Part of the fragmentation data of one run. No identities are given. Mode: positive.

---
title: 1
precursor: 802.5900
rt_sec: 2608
peak_mz: [167.0338, 168.0373, 171.0053, 189.0156, 227.2003, 301.1406, 302.1445, 339.1978, 357.2079, 358.2111, 375.2193, 413.2657, 414.2689, 505.2230]
i: [5, 2, 3, 6, 2, 29, 5, 6, 22, 5, 7, 100, 19, 3]

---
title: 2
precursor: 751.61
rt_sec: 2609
peak_mz: [281.1724, 338.1903, 341.2391, 341.3046, 342.3083, 357.2089, 393.2970, 394.3004, 395.3087, 484.2570]
i: [4, 3, 3, 12, 3, 4, 100, 26, 3, 2]

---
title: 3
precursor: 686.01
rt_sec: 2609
peak_mz: [149.0234, 149.0435, 157.1222, 167.0555, 174.9921, 175.1329, 223.0635, 225.0427, 227.2005, 233.1745, 239.2369, 255.2315, 285.0092, 286.0094, 287.0066, 299.0612, 300.0623, 307.2637, 310.3102, 312.3255, 313.3287, 327.1950, 341.3047, 355.0694, 356.0709, 359.0281, 360.0287, 361.0258]
i: [88, 15, 28, 20, 23, 65, 28, 33, 29, 25, 11, 19, 64, 18, 10, 40, 11, 10, 22, 20, 17, 14, 38, 47, 16, 100, 36, 29]

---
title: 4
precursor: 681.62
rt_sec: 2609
peak_mz: [147.0652, 149.0231, 171.1379, 172.1413, 175.1330, 199.1691, 200.1731, 227.2003, 228.2035, 233.1749, 255.2316, 256.2350, 257.2383, 312.3258, 313.3278]
i: [13, 3, 72, 9, 5, 20, 3, 21, 5, 3, 100, 20, 2, 15, 2]

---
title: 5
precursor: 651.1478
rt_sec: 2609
peak_mz: [147.0651, 149.0233, 157.1223, 159.1380, 169.0260, 171.1378, 175.0756, 175.1329, 176.1364, 177.1125, 199.1698, 227.2003, 233.1745, 234.1782, 251.1849, 264.0652, 285.0090, 291.2156, 307.2622, 309.2786, 318.9200, 341.3051, 359.0270, 362.1395, 539.1730, 557.1867, 558.1887, 613.2103]
i: [17, 36, 39, 9, 12, 14, 7, 100, 11, 6, 6, 24, 42, 6, 7, 6, 7, 10, 14, 17, 6, 18, 10, 7, 7, 20, 7, 6]

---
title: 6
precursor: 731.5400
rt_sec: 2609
peak_mz: [157.1223, 159.1379, 175.1329, 176.1361, 227.2005, 233.1745, 234.1780, 247.2414, 255.2315, 265.2521, 267.2683, 285.2784, 291.2156, 299.0614, 307.2631, 338.3413, 339.2889, 339.3438, 341.3047, 342.3077, 355.3197, 357.2096, 359.0273, 399.2948, 400.2977, 401.2856, 472.2360, 629.5264]
i: [26, 7, 77, 9, 25, 34, 7, 7, 8, 9, 8, 6, 7, 8, 10, 9, 7, 6, 100, 25, 5, 6, 6, 15, 11, 22, 5, 9]

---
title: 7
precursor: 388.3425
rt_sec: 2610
peak_mz: [55.0550, 57.0707, 71.0863, 83.0497, 101.0601, 111.0444, 112.0478, 129.0548, 130.0582, 147.0652]
i: [3, 17, 24, 4, 41, 62, 4, 100, 7, 17]

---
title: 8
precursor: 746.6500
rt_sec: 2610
peak_mz: [157.1221, 175.1331, 238.0243, 241.0209, 241.1796, 243.0167, 259.1901, 267.2677, 285.2778, 338.1925, 339.1953, 341.3045, 342.3079, 356.2110, 357.2086, 358.2100, 374.2202, 375.2210, 413.2346, 415.2328, 430.2481, 431.2474, 432.2500, 433.2455, 434.2481, 435.2412, 489.2712, 491.2673]
i: [7, 16, 14, 14, 14, 7, 11, 14, 7, 19, 13, 100, 33, 21, 42, 10, 8, 13, 8, 14, 42, 39, 9, 45, 14, 20, 11, 7]

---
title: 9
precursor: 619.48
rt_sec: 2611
peak_mz: [157.1223, 175.1328, 199.1692, 200.1726, 227.2004, 228.2037]
i: [2, 4, 93, 13, 100, 16]

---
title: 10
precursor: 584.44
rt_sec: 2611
peak_mz: [133.0861, 149.0233, 157.1223, 175.1329, 217.9978, 227.2004, 228.2038, 233.1742, 271.0110, 273.0060, 330.1232, 339.1966, 341.3044, 342.3088, 357.2084, 358.2117, 375.2185]
i: [2, 12, 3, 7, 2, 100, 16, 2, 5, 3, 3, 2, 7, 2, 8, 2, 2]

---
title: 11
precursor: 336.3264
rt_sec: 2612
peak_mz: [55.0551, 57.0707, 67.0550, 69.0706, 71.0864, 74.0971, 81.0705, 83.0861, 93.0704, 95.0861, 97.0653, 97.1017, 100.0761, 107.0859, 109.1015, 111.0807, 111.1171, 114.0918, 119.0859, 121.1014, 123.1170, 133.1009, 135.1169, 137.1322, 149.1325, 161.1324, 236.8773, 254.8885]
i: [28, 34, 40, 85, 17, 17, 82, 66, 25, 100, 15, 58, 41, 24, 62, 13, 19, 13, 15, 29, 28, 18, 25, 12, 14, 12, 23, 24]

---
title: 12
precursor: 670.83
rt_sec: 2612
peak_mz: [139.1119, 142.1228, 149.0232, 149.1326, 157.1227, 163.1480, 167.1432, 175.1327, 177.1633, 191.1799, 195.1739, 198.1857, 205.1946, 212.2011, 219.2099, 227.2005, 275.2730, 276.2765, 285.0086, 293.2837, 294.2867, 310.3100, 311.3141, 312.3239, 341.3042, 342.3064, 359.0276, 549.3672]
i: [7, 4, 15, 33, 4, 23, 4, 8, 6, 13, 4, 5, 6, 5, 4, 37, 62, 19, 4, 46, 18, 100, 35, 14, 25, 5, 4, 5]

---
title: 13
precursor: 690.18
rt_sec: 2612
peak_mz: [149.0234, 150.0269, 157.1224, 159.1380, 167.0340, 175.1330, 176.1364, 195.0842, 227.2004, 233.1745, 239.2366, 267.2681, 285.2791, 291.2165, 299.0616, 307.2623, 311.2943, 313.2735, 341.3048, 342.3083, 357.2088, 359.0279, 361.0260, 381.2971, 389.1609, 390.1666, 393.2970, 462.1893]
i: [64, 7, 42, 10, 7, 100, 10, 8, 7, 45, 7, 11, 10, 12, 12, 14, 7, 11, 82, 19, 13, 7, 8, 15, 11, 11, 8, 8]

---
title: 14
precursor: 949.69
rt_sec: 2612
peak_mz: [280.1039, 289.1089, 294.1519, 310.9493, 341.3050, 358.1942, 389.1601, 390.1630, 413.2339, 413.7360, 414.2405, 416.1459, 417.1521, 429.1422, 430.2179, 447.1489, 448.1526, 456.2549, 457.2641, 458.2680, 472.2313, 473.1647, 485.1619, 486.1653, 503.1746, 504.1771, 521.1852, 721.4134]
i: [17, 8, 13, 4, 8, 9, 44, 9, 25, 19, 2, 18, 5, 2, 6, 42, 11, 2, 100, 20, 6, 2, 8, 2, 23, 7, 5, 5]

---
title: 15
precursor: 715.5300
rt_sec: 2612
peak_mz: [249.2576, 267.2679, 285.2784, 341.3046]
i: [3, 11, 11, 100]

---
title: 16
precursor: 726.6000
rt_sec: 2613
peak_mz: [150.0266, 157.0665, 157.1223, 167.0339, 171.1380, 175.1329, 176.1363, 199.1692, 207.0711, 227.2004, 228.2039, 233.1745, 237.1693, 255.2317, 256.2352, 283.2629, 291.2165, 299.0623, 307.2628, 337.2347, 338.3414, 341.3046, 342.3083, 357.2095, 361.2799, 393.2973, 399.2953, 413.2672]
i: [76, 14, 33, 80, 32, 100, 9, 30, 14, 36, 8, 45, 19, 44, 8, 9, 10, 8, 12, 14, 43, 35, 9, 9, 9, 8, 56, 8]

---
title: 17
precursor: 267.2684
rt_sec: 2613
peak_mz: [55.0551, 57.0707, 58.0741, 67.0550, 68.0583, 69.0707, 71.0499, 71.0863, 72.0896, 79.0548, 81.0705, 82.0738, 83.0861, 85.0654, 85.1018, 86.1051, 93.0705, 95.0861, 96.0815, 96.0893, 97.1017, 98.9846, 99.0810, 109.1015, 110.1047, 111.1173, 123.1169]
i: [18, 100, 5, 37, 2, 29, 2, 75, 4, 2, 51, 3, 25, 3, 37, 2, 3, 77, 3, 6, 20, 2, 2, 28, 2, 4, 8]

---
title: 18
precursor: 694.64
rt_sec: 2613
peak_mz: [147.1167, 149.0233, 149.1326, 151.1482, 157.0860, 157.1226, 161.1322, 163.1485, 165.1635, 167.0338, 175.1329, 175.1480, 176.1363, 177.1637, 189.1638, 205.1952, 219.2106, 227.2009, 233.1748, 249.2205, 263.2362, 301.2888, 302.2939, 319.2991, 320.3020, 336.3251, 338.3401, 341.3047]
i: [18, 71, 24, 11, 13, 25, 18, 16, 7, 8, 72, 20, 8, 12, 12, 12, 10, 13, 32, 10, 7, 43, 11, 100, 23, 12, 9, 23]

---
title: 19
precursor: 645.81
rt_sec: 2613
peak_mz: [135.1169, 137.1326, 147.1171, 149.0234, 149.1325, 157.1223, 159.1378, 163.1481, 175.1330, 176.1366, 177.1640, 227.2003, 233.1743, 233.2252, 264.0657, 267.2694, 284.2945, 285.2981, 286.3012, 287.2207, 304.0960, 307.2622, 309.2791, 319.2988, 341.3047, 342.3073, 362.1401, 643.4677]
i: [7, 4, 3, 15, 6, 16, 3, 4, 38, 3, 3, 4, 13, 3, 4, 3, 100, 95, 15, 4, 3, 6, 4, 4, 27, 8, 3, 6]

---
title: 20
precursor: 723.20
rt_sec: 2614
peak_mz: [157.0665, 157.1223, 159.1377, 171.1378, 175.1329, 176.1362, 199.1692, 227.2003, 228.2039, 233.1745, 255.2316, 256.2349, 267.2679, 268.2712, 279.2313, 283.2627, 286.2813, 291.2151, 301.1416, 307.2627, 341.3045, 342.3080, 343.3110, 344.3138, 354.3369, 365.3228, 393.2974, 413.2672]
i: [8, 41, 9, 53, 100, 10, 48, 61, 7, 45, 68, 7, 8, 9, 13, 13, 9, 8, 7, 11, 58, 67, 59, 33, 8, 14, 15, 20]

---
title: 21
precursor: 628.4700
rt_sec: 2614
peak_mz: [133.0861, 149.0233, 157.1223, 167.0338, 175.1329, 223.0637, 225.0428, 227.2005, 228.2038, 233.1744, 270.2793, 285.0093, 286.0098, 299.0613, 300.0623, 341.3053, 355.0695, 356.0699, 357.0677, 359.0280, 360.0284]
i: [3, 23, 6, 2, 12, 8, 6, 100, 16, 5, 3, 15, 4, 10, 2, 4, 18, 6, 3, 8, 3]

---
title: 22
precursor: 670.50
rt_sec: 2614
peak_mz: [139.1118, 142.1229, 149.0237, 149.1325, 153.1273, 156.1383, 163.1482, 167.1431, 170.1539, 175.1329, 177.1637, 184.1698, 191.1797, 205.1952, 219.2104, 226.2158, 227.2004, 240.2313, 275.2731, 276.2763, 293.2834, 294.2872, 310.3101, 311.3132, 312.3256, 341.3045, 342.3085, 355.0687]
i: [12, 13, 12, 35, 11, 10, 22, 8, 8, 7, 15, 7, 11, 6, 10, 8, 38, 8, 71, 24, 60, 14, 100, 27, 18, 24, 7, 6]

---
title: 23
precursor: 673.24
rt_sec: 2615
peak_mz: [227.2005, 228.2038, 233.1745, 267.2683, 275.2729, 276.2766, 277.2794, 285.0094, 286.0092, 291.2161, 293.2827, 294.2870, 295.2902, 299.0612, 299.2560, 307.2628, 310.3102, 311.3142, 312.3245, 313.3289, 341.3047, 342.3083, 355.0695, 356.0706, 357.0671, 359.0280, 393.3003]
i: [100, 17, 9, 2, 3, 5, 2, 3, 2, 2, 3, 4, 2, 5, 2, 3, 5, 7, 16, 7, 16, 5, 4, 4, 3, 2, 2]

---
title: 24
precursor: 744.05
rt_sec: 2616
peak_mz: [175.1328, 227.2006, 238.0241, 240.0807, 241.0215, 267.2681, 285.2781, 338.1914, 339.1965, 341.3045, 342.3080, 356.2114, 357.2089, 358.2119, 359.2084, 374.2216, 375.2192, 382.3008, 412.2384, 413.2339, 415.2349, 430.2478, 431.2468, 432.2492, 433.2458, 434.2493, 486.2744, 489.2722]
i: [6, 4, 15, 4, 9, 10, 6, 23, 14, 100, 24, 24, 43, 9, 5, 7, 14, 6, 5, 8, 10, 47, 36, 7, 29, 5, 6, 8]

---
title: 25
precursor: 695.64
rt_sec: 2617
peak_mz: [147.1168, 149.0233, 149.1327, 151.1481, 153.1273, 157.0858, 157.1223, 161.1325, 163.1479, 165.1639, 175.1329, 175.1480, 176.1364, 177.1640, 189.1635, 191.1791, 205.1950, 219.2100, 227.2002, 233.1749, 301.2885, 302.2915, 307.2626, 319.2991, 320.3028, 336.3257, 337.1811, 341.3054]
i: [18, 52, 24, 11, 8, 9, 23, 18, 11, 9, 67, 17, 9, 11, 15, 10, 8, 8, 14, 35, 44, 11, 9, 100, 25, 14, 7, 18]

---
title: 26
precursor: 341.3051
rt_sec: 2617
peak_mz: [55.0551, 57.0344, 57.0707, 67.0549, 69.0707, 71.0863, 72.0895, 81.0704, 83.0862, 85.1017, 86.1055, 89.0602, 95.0860, 97.1015, 103.0756, 109.1014, 111.1168, 123.1169, 136.0626, 341.3036]
i: [6, 29, 100, 16, 22, 96, 4, 27, 20, 49, 3, 6, 54, 17, 3, 19, 3, 5, 3, 16]

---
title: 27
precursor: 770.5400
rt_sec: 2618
peak_mz: [167.0340, 171.0052, 189.0154, 212.0490, 226.0655, 240.0804, 254.0968, 268.1125, 282.1262, 296.1422, 301.1408, 336.1733, 337.1790, 338.1898, 339.1964, 340.2022, 341.3047, 342.3079, 357.2081, 358.2114, 375.2196, 413.2665, 414.2697, 431.2448, 447.1476]
i: [5, 3, 4, 4, 6, 8, 7, 5, 3, 3, 28, 7, 3, 18, 13, 4, 31, 9, 34, 6, 9, 100, 20, 3, 7]

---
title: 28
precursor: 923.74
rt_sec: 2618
peak_mz: [137.1326, 195.0838, 238.0243, 241.0215, 267.2680, 285.2787, 338.1926, 339.1974, 341.3048, 342.3082, 356.2120, 357.2096, 358.1990, 359.2071, 374.2226, 375.2194, 412.2372, 413.2354, 415.2351, 430.2508, 431.2477, 432.2505, 433.2458, 434.2484, 435.2415, 486.2745, 487.2749, 489.2720]
i: [4, 7, 13, 13, 13, 7, 17, 14, 100, 22, 20, 39, 12, 6, 5, 8, 6, 9, 14, 40, 33, 7, 39, 9, 9, 7, 4, 12]

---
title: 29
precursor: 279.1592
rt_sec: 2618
peak_mz: [57.0708, 69.0706, 71.0863, 81.0705, 83.0861, 95.0861, 109.1017, 118.9429, 136.9532, 149.0234, 150.0267, 160.9895, 179.0002]
i: [12, 3, 4, 3, 2, 4, 2, 16, 10, 100, 10, 13, 26]

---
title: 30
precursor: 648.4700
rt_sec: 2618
peak_mz: [215.1640, 227.2003, 233.1745, 234.1782, 251.1848, 264.0647, 291.2157, 291.2794, 299.0616, 304.0975, 307.2634, 308.2653, 309.2261, 309.2780, 312.3260, 318.9205, 319.9201, 323.2578, 338.3396, 341.3046, 342.3072, 349.2576, 357.2111, 362.1395, 367.2679, 420.1806, 447.1486, 621.4182]
i: [9, 26, 100, 16, 15, 17, 24, 22, 13, 12, 32, 10, 15, 11, 21, 41, 10, 8, 10, 64, 16, 9, 9, 18, 11, 8, 12, 9]

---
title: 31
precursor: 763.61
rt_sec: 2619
peak_mz: [167.0342, 175.1329, 227.2003, 233.0313, 233.1742, 271.0109, 273.0066, 281.1727, 307.2626, 338.1906, 341.3048, 342.3078, 357.2087, 393.2972, 394.3006, 395.3087, 401.2835, 415.2354, 747.5888]
i: [3, 6, 5, 3, 3, 6, 2, 3, 2, 2, 16, 5, 5, 100, 26, 3, 4, 2, 3]

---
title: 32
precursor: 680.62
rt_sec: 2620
peak_mz: [147.0652, 149.0233, 171.1380, 172.1413, 175.1330, 199.1693, 227.2004, 255.2317, 256.2351, 312.3257]
i: [6, 4, 72, 8, 4, 11, 14, 100, 19, 4]

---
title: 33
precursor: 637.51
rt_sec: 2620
peak_mz: [149.0233, 157.1225, 171.1380, 175.1327, 199.1693, 200.1726, 227.2005, 228.2039, 233.1750, 255.2317, 256.2350]
i: [4, 2, 10, 6, 93, 14, 100, 17, 3, 13, 3]

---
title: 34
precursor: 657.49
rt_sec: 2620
peak_mz: [137.1326, 149.0234, 149.1326, 157.1224, 159.1379, 163.1478, 173.1171, 175.1329, 176.1361, 227.2005, 228.2039, 233.1745, 247.2423, 263.2364, 265.2524, 267.2681, 291.2162, 298.3102, 299.3127, 300.2875, 301.1400, 307.2635, 309.2265, 341.3047, 342.3088, 505.3334, 563.3779, 621.4162]
i: [3, 14, 5, 23, 5, 4, 3, 50, 6, 100, 18, 22, 8, 3, 8, 4, 3, 37, 9, 3, 4, 5, 3, 29, 4, 4, 4, 4]

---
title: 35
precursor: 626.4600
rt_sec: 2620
peak_mz: [133.0859, 149.0234, 157.1222, 167.0338, 175.1330, 176.1364, 223.0630, 225.0430, 227.2005, 233.1743, 255.2313, 270.2789, 283.2629, 285.0097, 299.0618, 341.3047, 355.0696, 359.0279]
i: [4, 15, 9, 2, 20, 3, 7, 4, 100, 7, 2, 3, 2, 15, 10, 9, 20, 8]

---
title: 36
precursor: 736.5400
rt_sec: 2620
peak_mz: [245.1577, 249.2579, 267.2679, 268.2713, 285.2784, 286.2821, 341.3046, 342.3079, 343.3109, 378.2889]
i: [2, 4, 23, 7, 9, 2, 100, 32, 6, 3]

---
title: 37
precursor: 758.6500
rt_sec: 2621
peak_mz: [167.0338, 175.1329, 184.0733, 227.2004, 233.1747, 241.1799, 254.0959, 259.1900, 267.2673, 268.1114, 285.2801, 293.9920, 307.2631, 312.0028, 336.1752, 338.1933, 339.1970, 341.3045, 342.3071, 356.2115, 357.2090, 358.2108, 374.2210, 375.2191, 412.2376, 413.2353, 430.2418, 505.2265]
i: [13, 19, 6, 39, 6, 19, 6, 14, 9, 5, 5, 11, 6, 8, 6, 42, 20, 100, 18, 68, 67, 9, 18, 21, 37, 19, 8, 11]

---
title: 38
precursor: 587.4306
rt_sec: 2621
peak_mz: [129.0549, 133.0860, 149.0233, 157.1224, 174.0721, 175.1329, 176.1363, 199.1690, 202.9849, 217.9982, 218.9943, 227.2004, 228.2039, 229.2067, 233.1743, 264.0654, 298.2742, 330.1225, 331.1201, 339.1970, 341.3039, 353.1266, 356.2101, 357.2087, 358.2094, 362.1382, 375.2196, 413.2662]
i: [8, 23, 68, 34, 8, 70, 9, 15, 11, 19, 10, 100, 81, 12, 23, 8, 9, 23, 11, 8, 25, 15, 10, 40, 9, 10, 14, 11]

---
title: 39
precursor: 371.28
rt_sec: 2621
peak_mz: [83.0498, 95.0861, 101.0602, 102.0633, 111.0444, 112.0477, 129.0548, 130.0580, 147.0651, 285.0090]
i: [5, 2, 43, 2, 71, 5, 100, 7, 16, 3]

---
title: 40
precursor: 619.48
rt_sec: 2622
peak_mz: [149.0236, 157.1223, 171.1379, 175.1329, 199.1692, 200.1726, 227.2004, 228.2039, 233.1744, 255.2316, 256.2348, 275.2731, 293.2835, 310.3105]
i: [2, 4, 15, 9, 92, 11, 100, 17, 4, 20, 4, 3, 3, 4]

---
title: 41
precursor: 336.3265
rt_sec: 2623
peak_mz: [55.0551, 57.0707, 67.0550, 69.0706, 71.0862, 81.0705, 83.0861, 93.0704, 95.0860, 97.0654, 97.1017, 100.0761, 107.0858, 109.1015, 111.0810, 111.1170, 114.0917, 119.0857, 121.1014, 123.1170, 133.1012, 135.1168, 137.1325, 147.1168, 149.1327, 236.8779, 254.8883, 319.2989]
i: [26, 29, 45, 82, 18, 99, 72, 19, 100, 14, 56, 32, 21, 65, 11, 18, 16, 12, 30, 35, 15, 29, 14, 12, 11, 19, 20, 12]

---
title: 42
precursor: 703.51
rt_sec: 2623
peak_mz: [149.0234, 149.0440, 150.0267, 157.1224, 167.0337, 167.0555, 175.1329, 223.0636, 225.0426, 227.2006, 233.1747, 268.9780, 285.0094, 286.0096, 287.0071, 299.0616, 300.0621, 301.0592, 312.3258, 313.3291, 341.3048, 342.3084, 355.0698, 356.0703, 357.0681, 359.0281, 360.0284, 361.0260]
i: [100, 4, 25, 3, 9, 6, 8, 13, 10, 5, 3, 3, 31, 8, 5, 25, 8, 5, 26, 6, 6, 4, 30, 12, 8, 32, 12, 8]

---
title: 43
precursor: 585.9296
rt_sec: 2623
peak_mz: [175.1329, 217.9991, 227.2005, 228.2039, 229.2073, 233.1745, 270.2423, 298.2733, 330.1238, 341.3051, 357.2089]
i: [13, 2, 100, 18, 2, 5, 2, 2, 2, 4, 5]

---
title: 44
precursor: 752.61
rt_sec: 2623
peak_mz: [157.1223, 175.1328, 227.2004, 233.1744, 281.1718, 341.2369, 341.3042, 342.3083, 357.2082, 393.2971, 394.3005, 395.3119, 397.2619]
i: [3, 11, 27, 5, 4, 6, 10, 3, 3, 100, 29, 4, 3]

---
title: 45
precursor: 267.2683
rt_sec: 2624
peak_mz: [55.0551, 57.0707, 58.0740, 67.0550, 68.0583, 69.0706, 71.0863, 72.0897, 79.0550, 81.0705, 82.0738, 83.0862, 84.0895, 85.0653, 85.1018, 86.1051, 93.0704, 95.0861, 96.0818, 96.0894, 97.1017, 109.1016, 110.1047, 111.1172, 121.1015, 123.1172, 137.1320, 164.9844]
i: [16, 100, 6, 36, 2, 29, 73, 4, 2, 57, 3, 26, 2, 4, 41, 3, 4, 82, 4, 7, 21, 28, 2, 5, 3, 9, 2, 3]

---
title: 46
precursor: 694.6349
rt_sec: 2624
peak_mz: [55.0551, 57.0344, 57.0707, 59.0500, 60.0533, 67.0550, 69.0706, 71.0863, 81.0705, 83.0862, 87.0447, 89.0603, 93.0704, 95.0861, 97.0654, 97.1017, 99.0809, 107.0860, 109.1016, 111.1172, 115.0757, 117.0913, 121.1014, 123.1171, 133.1013, 135.1170, 149.0234, 175.1331]
i: [3, 17, 5, 100, 3, 7, 9, 6, 16, 11, 16, 4, 3, 17, 5, 8, 7, 3, 11, 3, 10, 17, 5, 6, 3, 5, 6, 4]

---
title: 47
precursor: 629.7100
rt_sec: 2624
peak_mz: [175.1330, 177.0547, 223.0636, 224.0644, 225.0428, 227.2005, 228.2038, 229.2067, 233.1746, 270.2792, 285.0095, 286.0098, 287.0072, 291.2159, 299.0616, 300.0616, 301.0588, 307.2627, 341.3049, 355.0697, 356.0705, 357.0677, 359.0280, 360.0291, 361.0255, 413.2667]
i: [19, 3, 8, 2, 5, 100, 16, 2, 10, 3, 15, 4, 3, 2, 11, 4, 2, 3, 5, 22, 9, 6, 9, 3, 2, 2]

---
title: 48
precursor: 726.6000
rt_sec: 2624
peak_mz: [150.0266, 157.1224, 159.1382, 167.0339, 168.0374, 171.1380, 175.1330, 176.1363, 199.1694, 207.0713, 227.2005, 233.1747, 237.1694, 255.2317, 256.2361, 283.2629, 291.2164, 299.0616, 307.2626, 311.2940, 337.2343, 338.3415, 341.3051, 357.2080, 393.2978, 399.2953, 413.2677, 447.1508]
i: [84, 29, 9, 100, 9, 25, 83, 8, 26, 10, 32, 42, 9, 30, 7, 7, 8, 7, 14, 10, 6, 34, 27, 9, 8, 35, 8, 7]

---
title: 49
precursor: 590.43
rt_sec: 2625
peak_mz: [123.1169, 125.0002, 129.0546, 133.0861, 135.1166, 149.0234, 157.1224, 175.1330, 176.1365, 179.0630, 199.1687, 227.2003, 233.1745, 264.0651, 280.1039, 292.9397, 307.2632, 310.9507, 341.3046, 353.1285, 357.2106, 362.1392, 429.1373, 445.1529, 447.1489, 448.1518, 485.1641, 503.1755]
i: [6, 11, 6, 23, 5, 41, 26, 53, 5, 6, 6, 14, 18, 6, 8, 6, 7, 6, 18, 8, 5, 6, 7, 13, 100, 22, 7, 11]

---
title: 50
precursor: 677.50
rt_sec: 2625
peak_mz: [149.0234, 150.0266, 157.1223, 159.1381, 167.0346, 171.1378, 173.1326, 175.1330, 176.1363, 227.2003, 233.1746, 234.1774, 247.2054, 264.0653, 267.2684, 288.2895, 291.2126, 307.2627, 321.2407, 341.3049, 342.3080, 359.0269, 362.1383, 393.2979, 447.2932, 475.1439, 483.1504, 501.1598]
i: [63, 7, 38, 9, 6, 5, 9, 100, 9, 16, 42, 6, 6, 7, 6, 21, 9, 15, 8, 30, 9, 5, 6, 8, 7, 16, 7, 15]

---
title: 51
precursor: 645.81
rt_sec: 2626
peak_mz: [135.1171, 137.1326, 147.1169, 149.0233, 149.1326, 157.1223, 159.1380, 163.1480, 175.1330, 176.1364, 227.1996, 233.1746, 264.0651, 275.2732, 284.2944, 285.2981, 286.3018, 293.2836, 301.2889, 304.0957, 307.2632, 310.3109, 312.3258, 319.2992, 341.3048, 362.1385, 447.1501, 643.4664]
i: [21, 8, 9, 39, 18, 40, 9, 11, 100, 13, 8, 34, 11, 17, 96, 98, 13, 10, 10, 8, 18, 17, 12, 27, 31, 8, 9, 18]

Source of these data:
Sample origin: Theonella swinhoei
Acquired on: Q Exactive
Preparation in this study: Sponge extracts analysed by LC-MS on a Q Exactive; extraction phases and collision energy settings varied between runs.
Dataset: Theonella swinhoei (white chemotype)
Repository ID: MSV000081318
